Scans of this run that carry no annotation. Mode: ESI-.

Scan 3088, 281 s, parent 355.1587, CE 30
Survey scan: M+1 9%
[84.938,68]
[99.925,394]
[100.933,155]
[115.920,236]
[116.927,1000]
[311.170,56]
[340.118,49]
[355.159,626]

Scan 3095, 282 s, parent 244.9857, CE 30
[99.925,105]
[116.927,45]
[118.923,1000]
[180.989,975]
[200.858,69]
[201.849,40]

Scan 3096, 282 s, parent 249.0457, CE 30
[248.944,5]
[248.950,6]
[248.973,1000]
[249.004,8]
[249.048,5]

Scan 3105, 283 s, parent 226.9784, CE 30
[68.995,205]
[100.933,47]
[112.985,1000]
[115.920,54]
[194.921,259]

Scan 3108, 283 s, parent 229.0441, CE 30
[68.994,183]
[102.928,71]
[112.984,717]
[182.988,41]
[196.916,1000]

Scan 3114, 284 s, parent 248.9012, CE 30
[248.943,8]
[248.949,6]
[248.973,1000]
[248.997,5]
[249.004,5]
[249.046,6]

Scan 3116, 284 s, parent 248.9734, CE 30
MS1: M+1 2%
[248.973,1000]
[249.004,8]

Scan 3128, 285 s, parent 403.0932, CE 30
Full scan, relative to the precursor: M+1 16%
[54.991,109]
[99.925,867]
[100.932,728]
[115.920,1000]
[116.928,525]
[158.974,326]
[203.096,135]
[222.006,231]
[222.020,587]
[275.693,138]

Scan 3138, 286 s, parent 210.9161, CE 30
[112.984,52]
[116.929,1000]
[210.916,645]

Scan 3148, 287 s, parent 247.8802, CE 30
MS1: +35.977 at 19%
[101.924,45]
[118.923,559]
[134.894,191]
[212.911,1000]
[224.964,58]

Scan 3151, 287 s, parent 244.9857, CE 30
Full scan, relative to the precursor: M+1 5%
[99.925,80]
[118.923,1000]
[180.989,856]
[200.859,63]
[201.849,49]

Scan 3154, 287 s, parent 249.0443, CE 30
[248.943,7]
[248.949,6]
[248.973,1000]
[249.004,6]
[249.048,5]

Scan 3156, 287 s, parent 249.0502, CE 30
[248.943,7]
[248.973,1000]
[249.004,6]

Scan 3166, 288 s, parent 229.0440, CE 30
[68.994,180]
[102.928,64]
[112.984,665]
[182.988,40]
[196.916,1000]

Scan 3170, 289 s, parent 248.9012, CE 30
[248.943,7]
[248.949,6]
[248.973,1000]
[249.004,5]
[249.045,5]

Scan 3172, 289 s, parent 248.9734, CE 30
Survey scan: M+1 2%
[248.900,5]
[248.973,1000]
[249.004,8]

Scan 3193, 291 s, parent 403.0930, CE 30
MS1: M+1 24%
[93.090,127]
[99.925,176]
[100.932,688]
[115.920,1000]
[158.975,561]
[222.002,149]
[222.014,688]
[222.028,169]
[222.041,158]
[233.890,156]

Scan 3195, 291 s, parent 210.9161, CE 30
[112.984,52]
[116.929,1000]
[210.916,634]

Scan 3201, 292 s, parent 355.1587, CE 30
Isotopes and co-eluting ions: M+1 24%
[84.938,45]
[99.925,392]
[100.932,139]
[102.111,46]
[115.920,208]
[116.927,1000]
[117.935,55]
[137.869,47]
[343.159,56]
[355.159,732]

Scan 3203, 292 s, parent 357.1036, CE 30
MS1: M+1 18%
[68.994,156]
[99.925,151]
[100.925,59]
[112.985,1000]
[115.920,51]
[116.927,45]
[280.872,51]
[300.685,49]
[300.913,45]
[317.053,44]

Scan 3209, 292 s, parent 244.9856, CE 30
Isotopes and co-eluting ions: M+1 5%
[99.925,96]
[118.923,1000]
[180.989,943]
[200.859,69]
[201.849,61]

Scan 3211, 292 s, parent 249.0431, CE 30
[248.949,7]
[248.973,1000]
[249.004,8]

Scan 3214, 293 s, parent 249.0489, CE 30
[248.943,8]
[248.949,5]
[248.973,1000]
[249.046,6]

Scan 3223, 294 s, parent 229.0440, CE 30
[68.994,187]
[102.928,62]
[112.984,694]
[196.916,1000]

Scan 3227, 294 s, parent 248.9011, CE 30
[248.942,7]
[248.949,5]
[248.973,1000]
[248.997,5]
[249.003,6]
[249.046,6]

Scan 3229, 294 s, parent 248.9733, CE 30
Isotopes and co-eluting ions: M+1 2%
[248.900,5]
[248.943,8]
[248.949,6]
[248.973,1000]
[249.004,6]

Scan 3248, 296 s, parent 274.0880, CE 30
[59.037,660]
[70.073,481]
[99.925,568]
[105.130,521]
[116.927,698]
[149.100,499]
[199.851,589]
[223.800,1000]
[223.814,888]

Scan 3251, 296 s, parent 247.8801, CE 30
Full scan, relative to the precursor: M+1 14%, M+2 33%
[118.923,557]
[134.894,198]
[212.911,1000]
[222.022,149]
[224.963,41]

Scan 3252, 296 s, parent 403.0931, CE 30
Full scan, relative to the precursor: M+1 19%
[100.933,502]
[115.920,1000]
[130.023,114]
[158.975,608]
[207.187,120]
[215.245,123]
[222.004,187]
[222.017,632]
[235.058,119]
[261.887,131]

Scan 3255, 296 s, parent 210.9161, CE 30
[112.984,49]
[116.929,1000]
[210.916,675]

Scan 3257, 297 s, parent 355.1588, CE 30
[65.901,48]
[84.938,52]
[99.925,369]
[100.933,100]
[115.920,195]
[116.927,1000]
[223.801,148]
[311.169,52]
[355.159,716]

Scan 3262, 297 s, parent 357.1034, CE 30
[68.994,248]
[91.086,52]
[99.925,142]
[100.925,71]
[112.985,1000]
[115.919,57]
[116.928,47]
[121.028,58]
[138.022,49]
[193.974,49]

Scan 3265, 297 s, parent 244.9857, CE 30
[99.925,100]
[118.923,1000]
[180.989,930]
[200.859,66]
[201.848,56]

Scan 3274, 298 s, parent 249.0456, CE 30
[248.943,5]
[248.950,7]
[248.973,1000]
[249.004,7]

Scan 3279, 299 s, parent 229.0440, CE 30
[68.994,193]
[102.928,74]
[112.984,763]
[196.916,1000]

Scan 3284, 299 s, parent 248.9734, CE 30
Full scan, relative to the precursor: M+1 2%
[248.943,8]
[248.973,1000]
[248.997,7]

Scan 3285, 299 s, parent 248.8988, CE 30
[248.943,7]
[248.949,5]
[248.973,1000]
[248.997,5]

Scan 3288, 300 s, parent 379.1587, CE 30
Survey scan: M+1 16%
[99.925,616]
[100.932,141]
[115.920,223]
[116.927,1000]
[174.956,142]
[222.262,229]
[222.277,106]
[298.832,72]
[335.169,68]
[379.159,427]

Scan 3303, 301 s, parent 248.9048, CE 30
[248.943,8]
[248.949,5]
[248.974,1000]
[248.997,6]
[249.046,6]

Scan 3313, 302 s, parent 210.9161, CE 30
[112.985,49]
[116.929,1000]
[210.916,633]

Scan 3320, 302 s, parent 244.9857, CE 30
[99.925,73]
[118.923,954]
[180.989,1000]
[200.859,56]
[201.849,57]

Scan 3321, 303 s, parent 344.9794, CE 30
[85.112,158]
[89.009,154]
[126.965,164]
[164.870,147]
[164.929,167]
[222.021,482]
[222.035,352]
[229.936,186]
[280.983,1000]
[295.225,159]

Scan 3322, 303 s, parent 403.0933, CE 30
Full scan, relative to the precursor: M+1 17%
[81.927,159]
[89.099,159]
[100.932,826]
[105.053,146]
[115.920,1000]
[126.085,160]
[158.975,772]
[222.004,221]
[222.018,818]
[318.345,145]

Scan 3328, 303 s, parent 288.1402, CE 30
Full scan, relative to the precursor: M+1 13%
[99.925,258]
[100.932,94]
[115.920,129]
[116.927,79]
[159.982,108]
[202.030,224]
[221.830,345]
[230.098,87]
[245.085,1000]
[255.876,78]

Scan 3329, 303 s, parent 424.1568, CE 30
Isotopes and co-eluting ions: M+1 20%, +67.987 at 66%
[63.928,212]
[71.999,225]
[99.925,510]
[100.932,236]
[115.919,484]
[116.927,212]
[186.230,194]
[221.818,1000]
[231.940,208]
[267.049,189]

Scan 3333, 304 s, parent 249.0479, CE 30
[248.943,7]
[248.949,5]
[248.973,1000]
[248.997,6]
[249.046,6]

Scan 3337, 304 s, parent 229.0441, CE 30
[68.994,212]
[102.928,64]
[112.985,813]
[196.916,1000]

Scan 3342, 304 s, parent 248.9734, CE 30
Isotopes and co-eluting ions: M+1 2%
[248.904,5]
[248.943,6]
[248.973,1000]
[249.004,6]

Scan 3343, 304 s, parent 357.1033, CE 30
[68.995,239]
[78.943,48]
[80.980,47]
[99.925,151]
[100.129,48]
[112.985,1000]
[135.825,49]
[148.160,55]
[237.302,50]
[263.915,48]

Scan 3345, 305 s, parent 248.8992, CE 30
[248.901,5]
[248.943,6]
[248.950,6]
[248.973,1000]
[249.004,7]

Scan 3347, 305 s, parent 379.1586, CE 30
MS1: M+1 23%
[84.937,53]
[99.925,726]
[100.932,177]
[115.920,226]
[116.927,1000]
[174.956,53]
[222.264,100]
[222.279,49]
[375.129,63]
[379.159,468]

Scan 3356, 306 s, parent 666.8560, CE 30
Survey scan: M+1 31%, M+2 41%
[81.056,271]
[100.933,748]
[103.958,243]
[115.920,1000]
[148.049,255]
[158.975,286]
[186.218,275]
[328.283,243]
[468.406,274]
[637.255,268]

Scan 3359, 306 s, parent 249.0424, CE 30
[248.942,7]
[248.973,1000]
[248.997,6]
[249.003,5]

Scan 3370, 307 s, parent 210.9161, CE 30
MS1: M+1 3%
[112.985,55]
[116.929,1000]
[210.916,679]

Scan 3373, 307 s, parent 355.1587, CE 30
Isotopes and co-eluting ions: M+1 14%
[66.078,41]
[76.036,40]
[84.938,42]
[99.925,397]
[100.933,92]
[115.920,201]
[116.927,1000]
[343.159,61]
[355.159,719]

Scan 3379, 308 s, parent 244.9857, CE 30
[99.925,94]
[118.923,1000]
[180.989,930]
[200.859,58]
[201.850,53]

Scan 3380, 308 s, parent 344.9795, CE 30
[57.972,110]
[78.990,119]
[102.928,117]
[119.022,124]
[119.931,110]
[182.012,119]
[225.137,142]
[280.984,1000]
[323.046,129]
[329.365,107]

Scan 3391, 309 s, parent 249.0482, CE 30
[248.902,5]
[248.944,6]
[248.950,7]
[248.973,1000]
[249.005,7]

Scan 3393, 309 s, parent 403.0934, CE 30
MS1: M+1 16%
[100.932,798]
[115.920,1000]
[158.975,551]
[176.217,188]
[222.009,521]
[222.025,654]
[278.208,216]
[299.053,209]
[302.767,238]

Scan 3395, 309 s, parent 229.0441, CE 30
[68.994,196]
[102.928,68]
[112.985,750]
[196.916,1000]

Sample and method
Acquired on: Thermo Q Exactive HF-X Orbitrap
Study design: Lipidomics of plasma lipoprotein fractions separated by size exclusion chromatography from transgenic mice carrying human PNPLA3 I148M or wild-type PNPLA3. The aim is to compare triglyceride abundance across VLDL fractions to assess VLDL secretion differences.
Preparation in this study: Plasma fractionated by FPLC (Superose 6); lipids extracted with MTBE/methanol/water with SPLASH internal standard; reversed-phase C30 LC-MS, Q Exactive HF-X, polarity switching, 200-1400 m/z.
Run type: pooled QC
Method: reversed phase C30, polarity switching
Sample: sample source: Plasma VLDL Fraction; material: Blood (plasma)
Project: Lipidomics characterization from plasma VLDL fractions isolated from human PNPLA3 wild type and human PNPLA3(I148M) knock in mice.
